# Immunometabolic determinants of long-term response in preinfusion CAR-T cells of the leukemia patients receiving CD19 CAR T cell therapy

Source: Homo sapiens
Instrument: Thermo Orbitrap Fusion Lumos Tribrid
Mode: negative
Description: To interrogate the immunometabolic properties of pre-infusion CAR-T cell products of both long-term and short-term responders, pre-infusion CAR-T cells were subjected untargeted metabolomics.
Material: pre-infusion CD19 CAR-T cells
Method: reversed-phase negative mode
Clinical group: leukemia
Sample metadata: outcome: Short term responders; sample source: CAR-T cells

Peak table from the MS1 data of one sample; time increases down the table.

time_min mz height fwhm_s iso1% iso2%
11.13 452.9812 8.8e4 5 - -
11.13 679.0222 8.5e4 9 - -
11.13 715.0391 8.2e4 4 - -
11.13 701.0238 8.1e4 2 - -
11.13 711.0274 7.9e4 12 - -
11.13 743.0342 7.7e4 22 - -
11.13 657.0205 7.7e4 9 - -
11.13 579.0085 7.3e4 3 - -
11.13 598.9968 7.0e4 7 - -
11.13 643.0036 6.9e4 5 - -
11.13 677.0285 6.9e4 3 - -
11.13 725.0440 6.9e4 16 - -
11.13 665.0070 6.7e4 14 - -
11.13 438.9844 6.6e4 12 - -
11.13 216.8539 6.2e4 10 - -
11.13 571.0225 6.1e4 6 - -
11.13 793.0318 5.8e4 6 - -
11.13 591.0099 5.7e4 22 - -
11.13 775.0390 5.6e4 5 - -
11.13 591.0293 5.5e4 6 - -
11.13 380.9800 5.3e4 5 - -
11.13 369.0166 5.2e4 10 - -
11.14 536.9994 5.6e4 7 - -
11.17 201.6823 2.0e5 2 - -
11.19 178.2921 7.8e4 10 - -
11.25 202.0449 1.7e5 9 - -
11.26 202.1024 2.8e5 3 - -
11.26 202.0519 2.1e5 8 - -
11.26 202.1119 1.1e5 8 - -
11.26 202.0314 8.2e4 3 - -
11.28 202.4757 2.5e5 3 - -
11.28 201.3519 1.7e5 6 - -
11.28 635.0159 6.3e4 31 - -
11.29 697.0131 8.6e4 6 - -
11.29 695.0168 6.0e4 5 - -
11.29 898.6020 5.3e4 8 - -
11.31 201.6819 3.5e5 3 - -
11.31 808.3129 2.0e5 8 - -
11.31 202.1057 1.9e5 2 - -
11.31 202.0487 1.5e5 6 - -
11.31 598.9965 5.5e4 5 - -
11.31 131.0352 5.3e4 6 - -
11.32 637.0116 8.6e4 36 - -
11.32 579.0088 6.9e4 3 - -
11.32 793.0298 6.5e4 8 - -
11.32 854.5934 6.2e4 5 - -
11.32 631.0042 5.8e4 3 - -
11.39 202.4727 3.2e5 3 - -
11.39 201.3520 1.4e5 6 - -
11.40 231.9319 1.8e5 5 - -
11.40 216.8539 8.6e4 5 - -
11.40 698.9118 6.7e4 5 - -
11.40 476.9810 6.5e4 56 - -
11.40 590.9898 6.3e4 5 - -
11.40 224.9968 6.0e4 16 - -
11.40 202.1315 5.8e4 6 - -
11.40 663.0114 5.7e4 6 - -
11.40 595.0025 5.7e4 22 - -
11.40 598.9968 5.5e4 14 - -
11.40 631.0041 5.4e4 10 - -
11.40 187.9422 5.4e4 4 - -
11.40 368.9808 5.1e4 7 - -
11.41 202.0518 2.2e5 9 - -
11.42 593.4106 2.6e5 22 44 17
11.42 851.5950 7.3e4 4 - -
11.42 733.0305 6.7e4 5 - -
11.43 729.0193 7.1e4 5 - -
11.45 201.6830 3.5e5 3 - -
11.45 202.0550 2.5e5 9 - -
11.45 201.9084 6.8e4 16 - -
11.48 116.9211 2.6e5 8 - -
11.51 201.6821 2.3e5 6 - -
11.51 202.0374 8.4e4 2 - -
11.51 202.0307 7.4e4 3 - -
11.52 200.8605 1.1e5 51 - -
11.53 202.1055 1.9e5 5 - -
11.53 663.0113 5.2e4 7 - -
11.54 118.9270 1.1e5 4 - -
11.55 117.9289 3.6e5 34 - -
11.56 897.5994 9.4e4 6 - -
11.56 793.0313 5.2e4 17 - -
11.57 201.9997 1.6e5 8 - -
11.58 202.4753 2.7e5 10 - -
11.58 202.1088 1.3e5 19 - -
11.59 202.4715 1.9e5 9 - -
11.59 202.0376 1.6e5 4 - -
11.59 202.0283 1.1e5 7 - -
11.60 202.0517 2.7e5 2 - -
11.61 116.9211 2.7e5 16 - -
11.63 769.0138 5.7e4 6 - -
11.64 851.5942 7.2e4 3 - -
11.64 655.0032 7.1e4 9 - -
11.64 811.0220 6.0e4 9 - -
11.65 202.0439 1.6e5 5 - -
11.65 118.9271 8.8e4 13 - -
11.66 751.0211 7.9e4 12 - -
11.66 779.0154 6.6e4 12 - -
11.66 687.0087 5.5e4 10 - -
11.66 569.0064 5.5e4 5 - -
11.67 191.1079 6.0e4 44 - -
11.69 202.0346 2.3e5 6 - -
11.69 202.1219 1.1e5 8 - -
11.71 202.1184 1.4e5 6 - -
11.71 253.0106 6.4e4 15 - -
11.71 729.0199 6.1e4 4 - -
11.72 199.0205 9.5e4 5 - -
11.72 633.0008 8.4e4 8 - -
11.72 663.0129 8.3e4 6 - -
11.72 191.0140 7.8e4 14 - -
11.72 297.0180 5.5e4 4 - -
11.73 149.9949 5.6e4 5 - -
11.75 808.3136 3.5e5 4 - -
11.75 598.9977 7.4e4 7 - -
11.75 505.0325 5.5e4 3 - -
11.75 168.9928 5.4e4 4 - -
11.76 279.1640 1.9e5 10 - -
11.76 158.9879 1.7e5 13 - -
11.76 198.9842 9.6e4 9 - -
11.76 221.0040 7.9e4 6 - -
11.76 777.0224 7.3e4 8 - -
11.77 170.9878 3.5e5 14 - -
11.77 355.0207 2.2e5 19 - -
11.77 320.9992 2.0e5 13 - -
11.77 146.9878 1.9e5 14 - -
11.77 313.0111 1.4e5 12 - -
11.77 387.0271 1.4e5 15 - -
11.77 583.0037 1.3e5 18 - -
11.77 205.0090 9.4e4 10 - -
11.77 159.0076 8.9e4 11 - -
11.77 471.0286 7.6e4 5 - -
11.78 161.0108 2.3e5 13 - -
11.78 289.0115 1.5e5 17 - -
11.78 281.0042 1.5e5 8 - -
11.78 280.9856 1.4e5 15 - -
11.78 447.0281 1.4e5 16 - -
11.78 178.9939 1.1e5 7 - -
11.78 118.0049 2.3e5 11 - -
11.78 397.0123 1.8e5 13 - -
11.78 479.0351 8.5e4 10 - -
11.79 304.9871 2.8e5 12 - -
11.79 383.0155 2.6e5 13 - -
11.79 315.0086 2.1e5 11 - -
11.79 284.9984 1.9e5 16 - -
11.79 559.0047 1.7e5 11 - -
11.79 250.9790 1.7e5 8 - -
11.79 260.9981 1.5e5 14 - -
11.79 128.9971 1.5e5 17 - -
11.79 567.0106 1.4e5 8 - -
11.79 303.0081 1.4e5 22 - -
11.79 245.0035 1.3e5 9 - -
11.79 577.0139 1.1e5 7 - -
11.79 146.0000 1.0e5 8 - -
11.79 299.0143 9.4e4 7 - -
11.80 373.0116 3.6e5 14 - -
11.80 334.9969 3.3e5 12 - -
11.80 439.0037 3.0e5 13 - -
11.80 307.0022 3.0e5 14 - -
11.80 260.9831 2.9e5 10 - -
11.80 246.9839 2.8e5 10 - -
11.80 316.9873 2.7e5 12 - -
11.80 208.9839 2.5e5 13 - -
11.80 382.9972 2.5e5 12 - -
11.80 424.9889 2.4e5 9 - -
11.80 240.9910 2.3e5 14 - -
11.80 442.9976 2.3e5 13 - -
11.80 161.9140 2.3e5 10 - -
11.80 410.1629 2.3e5 6 - -
11.80 318.9836 2.2e5 13 - -
11.80 353.0055 2.1e5 13 - -
11.80 447.0099 2.1e5 13 - -
11.80 363.0085 2.1e5 13 - -
11.80 316.9215 2.1e5 6 - -
11.80 495.0100 2.0e5 11 - -
11.80 515.0164 2.0e5 14 - -
11.80 471.0098 2.0e5 13 - -
11.80 152.9972 2.0e5 16 - -
11.80 292.9877 1.8e5 12 - -
11.80 485.0262 1.8e5 14 - -
11.80 233.0048 1.8e5 10 - -
11.80 484.9889 1.8e5 11 - -
11.80 417.0181 1.8e5 13 - -
11.80 210.9861 1.8e5 9 - -
11.80 526.9981 1.7e5 13 - -
11.80 201.0003 1.7e5 14 - -
11.80 286.9767 1.7e5 9 - -
11.80 521.0076 1.6e5 12 - -
11.80 257.0057 1.6e5 17 - -
11.80 290.9888 1.5e5 12 - -
11.80 422.9919 1.5e5 13 - -
11.80 394.9793 1.5e5 10 - -
11.80 571.0049 1.4e5 7 - -
11.80 188.9981 1.4e5 13 - -
11.80 413.0254 1.4e5 11 - -
11.80 475.0229 1.4e5 13 - -
11.80 238.9814 1.4e5 9 - -
11.80 340.9865 1.4e5 14 - -
11.80 334.9783 1.4e5 12 - -
11.80 365.0239 1.4e5 15 - -
11.80 272.9809 1.3e5 14 - -
11.80 135.9712 1.3e5 8 - -
11.80 537.0011 1.3e5 12 - -
11.80 559.0240 1.2e5 6 - -
11.80 472.9883 1.2e5 14 - -
11.80 212.9976 1.1e5 9 - -
11.80 399.0266 1.1e5 6 - -
11.80 287.0131 1.1e5 21 - -
11.80 173.0037 1.1e5 10 - -
11.80 332.9828 1.0e5 7 - -
11.80 229.0095 1.0e5 12 - -
11.80 164.9969 9.8e4 17 - -
11.80 569.0265 9.1e4 7 - -
11.80 601.0335 8.9e4 7 - -
11.80 149.9948 8.4e4 4 - -
11.80 665.0067 8.4e4 8 - -
11.80 397.0306 8.1e4 15 - -
11.81 259.0015 4.1e5 14 - -
11.81 250.9954 4.0e5 12 - -
11.81 300.9925 3.6e5 13 - -
11.81 332.9992 3.3e5 13 - -
11.81 374.9909 3.2e5 11 - -
11.81 384.9947 3.2e5 12 - -
11.81 481.0138 3.0e5 11 - -
11.81 432.9947 2.9e5 7 - -
11.81 483.0099 2.9e5 10 - -
11.81 430.9973 2.8e5 9 - -
11.81 298.9961 2.8e5 11 - -
11.81 505.0131 2.8e5 10 - -
11.81 408.9939 2.8e5 13 - -
11.81 319.0026 2.8e5 13 - -
11.81 367.0037 2.8e5 13 - -
11.81 456.9948 2.5e5 11 - -
11.81 431.0162 2.5e5 12 - -
11.81 328.9873 2.5e5 11 - -
11.81 468.9944 2.5e5 11 - -
11.81 344.9819 2.5e5 9 - -
11.81 533.0075 2.4e5 10 - -
11.81 420.9944 2.4e5 11 - -
11.81 426.9853 2.3e5 9 - -
11.81 459.0109 2.3e5 11 - -
11.81 349.0130 2.3e5 14 - -
11.81 278.9895 2.3e5 11 - -
11.81 400.9884 2.3e5 10 - -
11.81 331.0024 2.3e5 14 - -
11.81 453.0006 2.2e5 10 - -
11.81 475.0038 2.2e5 12 - -
11.81 360.9938 2.1e5 11 - -
11.81 523.0040 2.1e5 12 - -
11.81 410.9913 2.1e5 11 - -
11.81 435.0091 2.1e5 12 - -
11.81 437.0070 2.1e5 11 - -
11.81 371.0154 2.1e5 11 - -
11.81 437.0244 2.0e5 13 - -
11.81 446.9919 2.0e5 13 - -
11.81 516.9952 2.0e5 12 - -
11.81 317.0060 2.0e5 16 - -
11.81 266.9896 2.0e5 13 - -
11.81 463.0231 2.0e5 13 - -
11.81 343.0022 2.0e5 13 - -
11.81 493.0142 1.9e5 13 - -
11.81 372.9945 1.9e5 6 - -
11.81 547.0232 1.9e5 11 - -
11.81 478.9979 1.8e5 12 - -
11.81 479.0168 1.8e5 13 - -
11.81 405.0006 1.8e5 13 - -
11.81 565.0140 1.7e5 11 - -
11.81 491.0168 1.7e5 15 - -
11.81 403.0216 1.7e5 11 - -
11.81 469.0310 1.7e5 13 - -
11.81 314.9906 1.7e5 11 - -
11.81 414.9862 1.7e5 13 - -
11.81 271.0013 1.7e5 16 - -
11.81 503.0164 1.6e5 12 - -
11.81 302.9895 1.6e5 13 - -
11.81 487.0043 1.6e5 13 - -
11.81 377.0059 1.6e5 14 - -
11.81 511.0044 1.6e5 13 - -
11.81 613.0145 1.5e5 13 - -
11.81 519.0106 1.5e5 13 - -
11.81 320.9823 1.4e5 7 - -
11.81 293.0048 1.4e5 8 - -
11.81 595.0240 1.4e5 13 - -
11.81 429.0186 1.4e5 15 - -
11.81 543.0112 1.4e5 13 - -
11.81 240.9751 1.4e5 7 - -
11.81 474.9855 1.4e5 14 - -
11.81 305.0237 1.4e5 13 - -
11.81 258.9820 1.3e5 8 - -
11.81 327.1808 1.3e5 6 - -
11.81 498.9850 1.3e5 13 - -
11.81 593.0080 1.2e5 12 - -
11.81 269.0043 1.2e5 10 - -
11.81 439.0211 1.2e5 13 - -
11.81 174.9996 1.1e5 10 - -
11.81 511.0228 1.1e5 15 - -
11.81 199.0219 1.1e5 3 - -
11.81 252.9752 1.1e5 7 - -
11.81 347.0144 1.1e5 12 - -
11.81 132.9909 1.1e5 11 - -
11.81 585.0205 1.1e5 17 - -
11.81 377.0243 1.1e5 6 - -
11.81 551.0364 1.1e5 7 - -
11.81 367.0209 1.1e5 9 - -
11.81 505.0320 9.0e4 9 - -
11.81 493.0319 8.9e4 5 - -
11.81 419.0338 8.6e4 17 - -
11.82 192.9901 3.9e5 10 - -
11.82 351.0092 3.8e5 13 - -
11.82 423.0090 3.7e5 11 - -
11.82 418.9974 3.6e5 12 - -
11.82 451.0035 3.5e5 12 - -
11.82 406.9976 3.5e5 10 - -
11.82 389.0065 3.5e5 12 - -
11.82 417.0008 3.4e5 12 - -
11.82 449.0074 3.4e5 13 - -
11.82 339.0085 3.1e5 13 - -
11.82 455.0157 3.1e5 12 - -
11.82 278.9739 3.1e5 12 - -
11.82 350.9903 2.8e5 12 - -
11.82 499.0047 2.8e5 11 - -
11.82 236.9798 2.8e5 13 - -
11.82 413.0063 2.7e5 12 - -
11.82 465.0009 2.7e5 11 - -
11.82 209.0036 2.7e5 14 - -
11.82 458.9916 2.7e5 11 - -
11.82 405.0178 2.7e5 14 - -
11.82 286.9964 2.7e5 13 - -
11.82 415.0037 2.7e5 12 - -
11.82 399.0095 2.7e5 13 - -
11.82 398.9911 2.6e5 12 - -
11.82 380.9996 2.6e5 13 - -
11.82 396.9945 2.6e5 12 - -
11.82 485.0066 2.6e5 11 - -
11.82 393.0003 2.6e5 11 - -
11.82 162.9991 2.6e5 13 - -
11.82 283.0016 2.5e5 13 - -
11.82 465.0189 2.5e5 13 - -
11.82 379.0032 2.5e5 13 - -
11.82 354.9847 2.5e5 11 - -
11.82 421.0129 2.4e5 13 - -
11.82 497.0076 2.4e5 9 - -
11.82 365.0060 2.4e5 13 - -
11.82 487.0215 2.4e5 14 - -
11.82 434.9918 2.4e5 12 - -
11.82 489.0009 2.4e5 12 - -
11.82 310.9963 2.3e5 13 - -
11.82 224.9962 2.3e5 10 - -
11.82 480.9945 2.3e5 9 - -
11.82 220.9848 2.3e5 13 - -
11.82 346.9969 2.3e5 12 - -
11.82 436.9884 2.2e5 12 - -
11.82 234.9841 2.2e5 13 - -
11.82 394.9974 2.2e5 13 - -
11.82 425.0067 2.1e5 11 - -
11.82 186.9830 2.1e5 12 - -
11.82 366.9845 2.1e5 12 - -
11.82 513.0200 2.1e5 11 - -
11.82 453.0196 2.1e5 13 - -
11.82 454.9979 2.1e5 10 - -
11.82 448.9887 2.0e5 12 - -
11.82 242.9871 2.0e5 11 - -
11.82 555.0099 2.0e5 11 - -
11.82 509.0074 2.0e5 12 - -
11.82 342.9847 2.0e5 11 - -
11.82 284.9813 2.0e5 12 - -
11.82 288.9927 1.9e5 13 - -
11.82 469.0131 1.9e5 10 - -
11.82 581.0083 1.9e5 13 - -
11.82 236.9963 1.9e5 14 - -
11.82 362.9915 1.9e5 13 - -
11.82 296.9811 1.9e5 14 - -
11.82 541.0141 1.9e5 8 - -
11.82 322.9954 1.9e5 11 - -
11.82 388.9877 1.9e5 12 - -
11.82 256.9861 1.8e5 13 - -
11.82 492.9949 1.8e5 11 - -
11.82 295.0011 1.8e5 12 - -
11.82 404.9819 1.8e5 12 - -
11.82 419.0157 1.8e5 10 - -
11.82 443.0160 1.8e5 13 - -
11.82 535.0043 1.8e5 12 - -
11.82 350.1262 1.8e5 2 - -
11.82 537.0195 1.8e5 13 - -
11.82 482.9920 1.8e5 12 - -
11.82 545.0268 1.7e5 11 - -
11.82 502.9982 1.7e5 11 - -
11.82 438.9859 1.7e5 8 - -
11.82 538.9983 1.7e5 10 - -
11.82 411.0100 1.7e5 14 - -
11.82 312.9926 1.7e5 13 - -
11.82 557.0076 1.7e5 9 - -
11.82 322.9785 1.7e5 12 - -
11.82 305.0038 1.7e5 15 - -
11.82 513.0008 1.7e5 13 - -
11.82 346.9785 1.7e5 11 - -
11.82 494.9924 1.6e5 12 - -
11.82 519.0286 1.6e5 14 - -
11.82 395.0153 1.6e5 12 - -
11.82 301.0113 1.6e5 10 - -
11.82 368.9816 1.6e5 12 - -
11.82 506.9918 1.6e5 13 - -
